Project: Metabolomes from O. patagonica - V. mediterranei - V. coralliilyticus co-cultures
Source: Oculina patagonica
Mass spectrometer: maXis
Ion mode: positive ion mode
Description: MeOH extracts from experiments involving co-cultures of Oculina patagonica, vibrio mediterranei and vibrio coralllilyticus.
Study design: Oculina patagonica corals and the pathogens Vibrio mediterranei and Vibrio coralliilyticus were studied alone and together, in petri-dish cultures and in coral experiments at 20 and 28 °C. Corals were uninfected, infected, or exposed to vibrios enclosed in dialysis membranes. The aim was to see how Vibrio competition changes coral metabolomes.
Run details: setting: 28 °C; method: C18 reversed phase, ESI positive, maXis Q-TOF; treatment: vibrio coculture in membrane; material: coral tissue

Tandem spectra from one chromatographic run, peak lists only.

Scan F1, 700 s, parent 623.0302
#m/z | relative abundance
168.001 | 31
173.094 | 18
180.979 | 17
184.980 | 18
216.929 | 21
226.952 | 30
227.041 | 17
244.015 | 16
254.920 | 16
264.923 | 20
270.979 | 15
284.961 | 19
291.920 | 18
298.997 | 17
331.947 | 26
334.938 | 22
350.996 | 18
352.958 | 23
393.973 | 78
413.974 | 22
414.952 | 16
415.980 | 21
416.289 | 22
455.274 | 19
475.966 | 34
477.993 | 41
487.017 | 20
539.936 | 20
540.001 | 100
541.009 | 17
541.036 | 16
553.005 | 25
559.021 | 23
619.348 | 20
619.390 | 17
623.031 | 83

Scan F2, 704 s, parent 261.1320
#m/z | relative abundance
101.106 | 16
131.993 | 12
175.137 | 11
190.972 | 13
191.113 | 9
219.099 | 17
220.142 | 9
246.166 | 12
261.131 | 100

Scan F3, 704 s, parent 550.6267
#m/z | relative abundance
167.033 | 17
204.036 | 7
205.128 | 18
247.007 | 17
254.258 | 10
267.050 | 5
267.085 | 14
312.047 | 11
319.001 | 12
322.977 | 6
332.193 | 12
344.018 | 11
384.967 | 13
413.246 | 15
425.124 | 15
427.001 | 13
447.956 | 8
451.138 | 6
481.998 | 14
485.104 | 12
485.999 | 11
491.310 | 14
507.002 | 14
511.018 | 13
524.144 | 11
527.566 | 11
531.040 | 9
550.623 | 100

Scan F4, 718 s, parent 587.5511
#m/z | relative abundance
148.979 | 13
158.967 | 13
200.955 | 13
226.954 | 11
247.089 | 12
316.881 | 11
317.059 | 13
317.170 | 5
317.199 | 11
325.065 | 13
338.091 | 6
363.213 | 9
398.838 | 9
402.036 | 11
405.089 | 12
441.042 | 9
451.036 | 20
453.162 | 12
455.164 | 9
501.000 | 18
518.020 | 11
543.349 | 12
544.966 | 16
546.964 | 7
584.183 | 11
584.235 | 8
585.513 | 6
587.545 | 100

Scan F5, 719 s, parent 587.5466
#m/z | relative abundance
116.959 | 16
126.973 | 15
212.021 | 6
214.968 | 15
218.107 | 16
226.941 | 12
243.079 | 11
244.942 | 8
252.909 | 8
255.050 | 11
261.008 | 15
285.069 | 8
287.087 | 9
300.970 | 11
301.107 | 16
312.953 | 6
314.707 | 5
315.062 | 9
315.157 | 4
315.876 | 6
317.904 | 8
364.995 | 8
400.971 | 8
449.015 | 11
450.991 | 10
525.005 | 8
585.386 | 15
587.541 | 100

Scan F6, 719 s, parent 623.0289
#m/z | relative abundance
135.005 | 12
154.990 | 14
158.967 | 13
161.022 | 23
184.980 | 13
204.974 | 20
228.974 | 12
229.927 | 10
261.954 | 12
271.917 | 13
287.967 | 24
290.147 | 13
291.939 | 14
311.954 | 13
312.991 | 11
329.954 | 10
331.959 | 22
333.949 | 16
336.941 | 15
350.071 | 11
351.969 | 21
393.970 | 15
394.066 | 18
394.364 | 12
395.982 | 20
414.963 | 20
427.018 | 13
455.990 | 29
477.006 | 12
477.994 | 38
504.079 | 11
540.008 | 60
558.021 | 22
559.033 | 20
602.029 | 13
623.022 | 100

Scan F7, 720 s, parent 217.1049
#m/z | relative abundance
147.096 | 26
149.092 | 9
175.098 | 12
189.064 | 18
189.118 | 14
190.126 | 14
215.153 | 14
217.106 | 100

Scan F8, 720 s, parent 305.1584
#m/z | relative abundance
109.987 | 12
127.101 | 10
133.974 | 12
249.112 | 11
252.064 | 5
303.138 | 7
305.159 | 100

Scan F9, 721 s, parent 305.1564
#m/z | relative abundance
170.025 | 9
191.048 | 12
204.871 | 13
239.765 | 4
240.050 | 4
254.894 | 5
305.155 | 100

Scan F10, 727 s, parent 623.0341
#m/z | relative abundance
125.987 | 10
126.999 | 12
153.992 | 11
168.977 | 10
218.915 | 11
224.981 | 9
247.929 | 16
254.917 | 10
259.054 | 12
262.033 | 9
291.935 | 17
292.923 | 11
300.983 | 10
323.993 | 9
331.017 | 10
349.962 | 11
350.947 | 10
351.958 | 11
352.041 | 14
370.091 | 14
393.972 | 21
413.970 | 23
415.976 | 19
432.980 | 11
455.384 | 11
455.993 | 33
457.976 | 10
475.994 | 29
477.995 | 43
478.963 | 12
520.015 | 10
540.004 | 82
541.256 | 12
558.006 | 43
563.276 | 9
623.032 | 100

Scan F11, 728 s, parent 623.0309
#m/z | relative abundance
158.981 | 7
170.971 | 6
185.026 | 7
244.927 | 6
246.919 | 7
266.996 | 8
270.980 | 6
271.939 | 6
287.945 | 10
289.943 | 12
291.942 | 7
311.001 | 10
333.960 | 7
351.958 | 7
352.933 | 6
353.957 | 16
371.971 | 10
393.971 | 35
413.978 | 23
414.969 | 7
415.971 | 20
416.956 | 10
455.232 | 9
455.983 | 24
457.984 | 14
465.276 | 6
475.996 | 22
476.983 | 8
477.988 | 71
494.011 | 6
538.014 | 7
540.005 | 79
541.012 | 13
558.021 | 49
621.410 | 9
623.040 | 100

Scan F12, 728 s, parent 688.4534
#m/z | relative abundance
148.005 | 11
170.965 | 4
173.077 | 3
178.013 | 2
214.059 | 3
217.102 | 2
220.032 | 3
244.913 | 3
249.097 | 2
259.035 | 2
362.245 | 4
404.178 | 4
406.200 | 100
407.206 | 17
408.196 | 7
410.244 | 3
432.207 | 2
432.249 | 3
434.235 | 5
461.217 | 2
487.021 | 2
502.082 | 4
509.069 | 4
524.961 | 2
551.000 | 4
551.988 | 3
567.210 | 3
685.426 | 3
686.122 | 2
688.458 | 38

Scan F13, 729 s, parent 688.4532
#m/z | relative abundance
126.021 | 3
148.001 | 2
173.077 | 3
184.896 | 2
190.905 | 3
243.936 | 2
252.115 | 4
256.155 | 2
269.129 | 2
301.186 | 2
319.186 | 4
320.811 | 3
351.005 | 3
362.240 | 3
371.823 | 3
406.197 | 100
407.196 | 16
408.189 | 9
409.190 | 3
432.200 | 5
433.215 | 4
434.214 | 2
435.233 | 3
463.094 | 2
471.084 | 3
490.720 | 2
518.083 | 4
534.979 | 3
547.464 | 6
548.458 | 5
578.070 | 3
599.081 | 2
668.353 | 4
685.308 | 2
685.359 | 2
688.462 | 47

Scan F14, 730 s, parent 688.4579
#m/z | relative abundance
98.917 | 5
126.973 | 4
164.917 | 3
181.064 | 5
216.919 | 4
252.028 | 3
261.133 | 3
269.023 | 3
282.933 | 3
309.806 | 3
327.229 | 5
346.216 | 3
362.226 | 7
363.233 | 3
382.186 | 3
388.894 | 5
399.189 | 3
403.159 | 4
404.203 | 3
405.000 | 3
406.199 | 100
407.203 | 15
408.239 | 4
430.191 | 4
432.219 | 9
457.892 | 3
495.089 | 5
504.085 | 3
545.370 | 3
547.465 | 3
574.737 | 3
625.015 | 3
628.497 | 3
677.378 | 3
686.435 | 4
688.451 | 51

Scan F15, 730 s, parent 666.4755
#m/z | relative abundance
105.074 | 10
142.880 | 6
148.005 | 87
149.009 | 16
150.004 | 10
161.020 | 7
166.017 | 8
175.961 | 6
186.888 | 7
216.921 | 16
254.844 | 8
256.816 | 9
275.144 | 6
287.801 | 7
292.131 | 8
317.814 | 7
325.249 | 6
338.140 | 6
344.874 | 6
353.857 | 7
371.913 | 7
384.131 | 8
384.218 | 100
385.218 | 25
386.233 | 6
387.229 | 6
409.190 | 5
426.945 | 10
436.211 | 8
438.709 | 8
495.261 | 6
498.984 | 6
522.469 | 6
524.467 | 7
622.990 | 8
623.026 | 6

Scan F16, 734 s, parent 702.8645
#m/z | relative abundance
106.950 | 3
158.966 | 19
159.033 | 3
192.190 | 2
226.952 | 100
294.939 | 9
362.926 | 13
364.927 | 3
430.907 | 4
604.523 | 2

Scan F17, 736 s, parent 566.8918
#m/z | relative abundance
134.085 | 8
158.966 | 60
164.921 | 6
176.083 | 7
213.036 | 5
226.954 | 100
242.928 | 8
294.873 | 6
310.309 | 12
318.791 | 11
342.797 | 8
346.782 | 4
506.740 | 5
565.392 | 5

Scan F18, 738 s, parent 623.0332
#m/z | relative abundance
102.000 | 5
125.994 | 13
204.982 | 5
245.951 | 7
266.929 | 4
274.930 | 5
288.933 | 8
289.950 | 12
290.933 | 6
291.941 | 9
329.964 | 11
331.963 | 20
333.953 | 6
351.962 | 18
352.954 | 6
353.959 | 7
354.963 | 6
373.963 | 7
393.977 | 27
394.979 | 6
395.966 | 4
413.979 | 22
414.973 | 7
415.977 | 16
435.987 | 5
455.998 | 17
457.991 | 10
475.997 | 28
477.002 | 6
477.992 | 32
478.986 | 7
540.008 | 100
541.012 | 19
558.023 | 29
559.024 | 5
623.027 | 91

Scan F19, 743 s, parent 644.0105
#m/z | relative abundance
174.004 | 8
194.860 | 14
208.878 | 9
229.866 | 8
246.868 | 12
250.868 | 11
254.858 | 12
256.789 | 8
258.878 | 9
262.241 | 10
263.231 | 9
264.884 | 10
281.266 | 8
304.817 | 8
312.978 | 13
337.825 | 8
360.786 | 12
376.749 | 11
410.770 | 16
463.713 | 9
473.741 | 8
474.885 | 13
488.484 | 11
488.590 | 8
500.482 | 19
516.599 | 13
518.491 | 30
532.775 | 8
534.272 | 15
537.658 | 12
552.608 | 16
552.732 | 9
557.294 | 9
580.947 | 16
583.934 | 10
644.015 | 100

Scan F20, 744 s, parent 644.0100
#m/z | relative abundance
160.901 | 11
178.955 | 9
186.862 | 9
191.900 | 7
199.880 | 11
217.075 | 9
226.850 | 9
238.836 | 9
245.868 | 10
248.847 | 9
249.872 | 10
262.250 | 19
268.869 | 12
290.013 | 9
318.842 | 10
348.864 | 13
353.015 | 14
398.760 | 10
406.018 | 9
418.821 | 10
462.495 | 10
465.052 | 10
466.821 | 8
470.380 | 13
501.205 | 12
518.500 | 9
526.667 | 13
548.702 | 7
566.587 | 9
594.577 | 10
631.062 | 17
639.123 | 15
640.557 | 12
641.454 | 8
641.558 | 13
644.016 | 100

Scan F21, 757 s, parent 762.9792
#m/z | relative abundance
127.962 | 10
168.050 | 10
168.943 | 11
248.900 | 10
308.848 | 8
318.784 | 9
352.873 | 11
392.764 | 12
455.987 | 10
458.052 | 11
518.008 | 14
522.653 | 9
540.009 | 15
555.958 | 9
575.934 | 10
582.084 | 11
596.704 | 9
602.020 | 49
622.029 | 12
628.250 | 11
637.966 | 12
657.959 | 11
675.960 | 16
677.961 | 100
678.963 | 18
680.973 | 9
687.607 | 9
693.970 | 24
695.985 | 43
705.976 | 9
707.005 | 11
719.969 | 10
721.968 | 82
722.964 | 16
723.019 | 9
739.960 | 25

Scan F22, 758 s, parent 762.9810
#m/z | relative abundance
115.981 | 10
228.897 | 9
230.897 | 15
234.868 | 12
247.959 | 11
248.919 | 13
282.911 | 11
344.895 | 13
413.977 | 12
454.000 | 14
462.887 | 10
508.717 | 12
512.938 | 15
540.018 | 19
575.701 | 12
579.646 | 10
602.024 | 44
608.224 | 9
613.955 | 10
620.167 | 10
624.444 | 10
635.953 | 9
653.989 | 15
655.940 | 13
675.978 | 10
677.186 | 9
677.918 | 12
677.968 | 100
678.975 | 15
695.980 | 46
696.971 | 29
697.984 | 12
707.047 | 11
721.958 | 59
722.967 | 19
739.971 | 34

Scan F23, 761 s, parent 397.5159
#m/z | relative abundance
113.966 | 22
115.960 | 100
116.962 | 9
124.001 | 11
131.977 | 18
133.971 | 62
154.983 | 7
214.913 | 8
240.907 | 8
250.981 | 9
256.958 | 11
272.725 | 9
277.965 | 16
286.976 | 7
287.981 | 9
295.970 | 13
296.968 | 7
298.956 | 10
298.985 | 13
299.967 | 11
308.977 | 12
309.152 | 8
316.936 | 10
316.976 | 18
318.979 | 21
327.984 | 9
358.979 | 8
366.172 | 8
373.966 | 12
393.973 | 20

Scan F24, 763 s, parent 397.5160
#m/z | relative abundance
109.930 | 14
113.962 | 12
113.976 | 12
115.958 | 100
116.007 | 14
131.975 | 21
133.972 | 67
145.156 | 13
149.989 | 12
175.979 | 25
260.815 | 11
268.766 | 12
268.909 | 13
272.911 | 14
277.960 | 39
286.977 | 13
290.879 | 13
295.987 | 32
296.967 | 15
298.979 | 40
305.985 | 25
307.979 | 11
313.189 | 11
313.939 | 14
318.977 | 29
328.988 | 41
331.029 | 12
336.992 | 25
351.857 | 12
351.959 | 12
366.997 | 18
373.968 | 20
393.979 | 36
395.972 | 11

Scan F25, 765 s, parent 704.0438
#m/z | relative abundance
186.901 | 10
232.927 | 10
366.857 | 11
419.124 | 7
434.660 | 13
450.717 | 9
471.143 | 4
541.915 | 10
542.665 | 5
560.589 | 5
571.863 | 9
579.025 | 11
599.976 | 8
604.564 | 6
605.867 | 7
608.698 | 9
609.292 | 5
621.439 | 9
622.020 | 11
622.062 | 7
623.028 | 6
644.012 | 100
645.009 | 22
685.956 | 9
696.006 | 9

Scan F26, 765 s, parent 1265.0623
#m/z | relative abundance
486.110 | 6
576.058 | 6
583.576 | 4
601.638 | 4
603.708 | 3
621.971 | 2
622.027 | 15
622.543 | 2
623.016 | 5
644.012 | 100
645.012 | 17
648.855 | 3
690.611 | 7
705.974 | 4
706.992 | 5
711.932 | 4
731.999 | 4
738.934 | 7
754.007 | 5
778.055 | 6
789.686 | 7
836.710 | 5
884.158 | 3
948.587 | 4
994.843 | 4
1017.663 | 6
1051.333 | 6
1102.330 | 4
1178.190 | 4

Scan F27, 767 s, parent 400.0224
#m/z | relative abundance
113.966 | 12
115.960 | 100
117.962 | 15
119.955 | 17
133.973 | 58
204.898 | 9
229.916 | 22
248.917 | 13
255.930 | 10
269.942 | 19
271.933 | 19
277.970 | 11
285.953 | 10
286.973 | 9
290.968 | 11
316.995 | 11
318.965 | 10
331.956 | 12
352.971 | 11
353.956 | 13
354.938 | 11
355.956 | 40
373.960 | 24
375.975 | 13
376.946 | 11
393.961 | 13
395.960 | 19
397.961 | 12

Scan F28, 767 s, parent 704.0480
#m/z | relative abundance
200.976 | 11
316.865 | 9
332.175 | 8
336.951 | 10
382.869 | 11
415.923 | 4
432.673 | 14
432.770 | 9
455.756 | 6
490.721 | 7
492.835 | 11
504.802 | 4
518.701 | 10
523.269 | 10
540.017 | 8
544.923 | 5
581.992 | 9
584.971 | 10
602.035 | 15
619.668 | 9
622.016 | 31
635.702 | 10
644.010 | 100
645.027 | 18
651.640 | 6
677.947 | 5
680.982 | 11

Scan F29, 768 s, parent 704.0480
#m/z | relative abundance
334.090 | 15
359.130 | 10
367.885 | 10
369.866 | 6
461.708 | 9
489.772 | 12
544.699 | 8
561.996 | 8
562.318 | 13
562.659 | 6
563.727 | 13
591.632 | 7
592.708 | 13
602.041 | 10
622.081 | 7
624.017 | 7
642.612 | 8
644.018 | 100
645.014 | 12
655.023 | 11
659.505 | 8
661.940 | 6
669.618 | 7

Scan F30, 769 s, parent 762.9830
#m/z | relative abundance
109.103 | 17
242.908 | 20
270.004 | 15
305.975 | 14
391.009 | 19
394.939 | 17
414.989 | 27
419.986 | 15
426.867 | 16
455.985 | 16
464.725 | 14
527.925 | 13
529.916 | 18
540.021 | 21
575.649 | 13
602.010 | 41
603.018 | 16
616.520 | 16
620.791 | 13
622.036 | 26
657.992 | 13
659.668 | 14
675.975 | 14
677.972 | 100
678.951 | 28
679.372 | 14
695.813 | 13
695.978 | 48
696.970 | 20
699.898 | 13
705.967 | 13
713.973 | 36
721.892 | 16
721.946 | 71
722.924 | 17
739.995 | 13

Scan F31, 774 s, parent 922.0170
#m/z | relative abundance
212.860 | 18
252.001 | 12
252.860 | 11
265.009 | 9
278.842 | 16
398.787 | 15
399.351 | 20
467.899 | 11
513.347 | 11
518.699 | 8
529.319 | 18
579.840 | 12
584.678 | 8
622.037 | 19
646.603 | 8
676.007 | 8
680.006 | 9
711.964 | 10
712.926 | 8
718.609 | 11
721.942 | 9
735.986 | 11
767.209 | 6
773.972 | 6
791.013 | 7
821.514 | 5
922.012 | 100

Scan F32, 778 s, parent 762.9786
#m/z | relative abundance
195.969 | 10
220.935 | 7
311.943 | 12
312.957 | 6
315.963 | 7
331.948 | 10
493.868 | 12
510.903 | 9
520.001 | 8
536.672 | 10
540.007 | 24
555.102 | 12
564.029 | 10
600.965 | 7
602.039 | 33
611.918 | 8
642.697 | 8
670.789 | 15
675.972 | 8
676.918 | 8
677.965 | 76
678.975 | 9
679.944 | 7
693.773 | 8
693.988 | 10
695.963 | 24
696.058 | 8
696.964 | 7
705.977 | 14
717.954 | 10
721.847 | 6
721.953 | 100
722.935 | 13
722.998 | 9
739.965 | 36
740.969 | 18

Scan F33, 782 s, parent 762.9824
#m/z | relative abundance
234.863 | 13
378.946 | 13
381.882 | 13
455.950 | 11
475.995 | 13
534.793 | 19
581.798 | 11
582.030 | 11
584.053 | 11
602.015 | 42
604.696 | 14
613.960 | 12
621.970 | 10
622.036 | 12
622.092 | 24
662.941 | 13
675.976 | 24
677.867 | 12
677.956 | 100
678.970 | 21
695.974 | 86
701.943 | 9
705.968 | 11
706.002 | 16
711.931 | 12
714.985 | 10
718.981 | 15
720.957 | 11
721.953 | 35
723.994 | 14
724.347 | 12
737.905 | 9
739.869 | 11
739.957 | 41
740.014 | 12
741.000 | 13

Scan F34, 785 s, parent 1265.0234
#m/z | relative abundance
449.824 | 7
491.037 | 7
511.121 | 10
520.828 | 5
590.573 | 6
598.720 | 9
601.996 | 9
622.026 | 18
624.018 | 6
643.924 | 4
644.007 | 100
644.067 | 11
644.146 | 7
644.997 | 8
645.037 | 9
645.980 | 7
646.028 | 6
653.553 | 4
663.567 | 6
814.653 | 7
854.549 | 5
876.430 | 5
979.614 | 7
1004.635 | 7
1142.243 | 7
1142.513 | 4
1151.638 | 4

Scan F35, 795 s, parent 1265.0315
#m/z | relative abundance
241.131 | 9
456.736 | 11
547.604 | 9
619.032 | 9
621.984 | 6
622.038 | 6
643.957 | 8
644.010 | 100
644.333 | 4
645.010 | 12
645.920 | 4
646.007 | 8
651.862 | 7
683.123 | 6
721.962 | 13
967.764 | 4
1092.335 | 6
1213.711 | 5

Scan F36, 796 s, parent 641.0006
#m/z | relative abundance
299.196 | 17
385.856 | 11
417.046 | 15
422.894 | 15
429.817 | 14
455.733 | 23
539.992 | 18
542.003 | 20
562.791 | 11
582.021 | 23
601.964 | 15
602.021 | 100
603.044 | 24
604.027 | 12
617.956 | 24
622.529 | 12
623.044 | 16
637.968 | 17
641.009 | 22

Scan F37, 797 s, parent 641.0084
#m/z | relative abundance
316.799 | 8
330.841 | 7
394.957 | 14
399.902 | 7
454.861 | 14
470.804 | 14
517.996 | 14
518.018 | 14
537.990 | 8
553.110 | 14
582.001 | 12
602.028 | 100
617.065 | 9
626.244 | 10
626.817 | 12

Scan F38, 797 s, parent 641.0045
#m/z | relative abundance
310.933 | 12
353.304 | 17
366.818 | 21
369.952 | 9
387.224 | 20
394.990 | 13
428.760 | 13
430.876 | 13
447.096 | 12
471.705 | 14
508.794 | 22
511.474 | 10
513.061 | 11
518.004 | 15
519.988 | 11
539.988 | 10
560.061 | 17
582.013 | 15
601.973 | 16
602.032 | 100
602.230 | 15
603.018 | 17
619.934 | 15
637.978 | 21
641.004 | 26

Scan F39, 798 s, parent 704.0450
#m/z | relative abundance
174.023 | 10
220.927 | 5
251.913 | 6
326.954 | 15
353.222 | 9
371.796 | 9
444.956 | 8
461.298 | 13
480.812 | 11
550.344 | 9
582.018 | 7
583.106 | 7
597.667 | 14
602.027 | 36
603.024 | 9
603.080 | 8
622.039 | 9
639.921 | 6
639.971 | 5
644.006 | 100
645.014 | 18
658.054 | 8
679.973 | 9
685.975 | 8
686.978 | 6

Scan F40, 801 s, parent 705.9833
#m/z | relative abundance
134.923 | 8
379.162 | 8
387.780 | 8
453.716 | 5
458.677 | 8
494.699 | 15
517.934 | 6
556.043 | 10
566.630 | 12
597.677 | 8
602.023 | 29
603.041 | 8
622.026 | 17
639.962 | 7
641.197 | 11
644.008 | 100
644.986 | 18
645.040 | 17
657.972 | 6
666.979 | 15
671.932 | 5
685.979 | 11
705.981 | 28
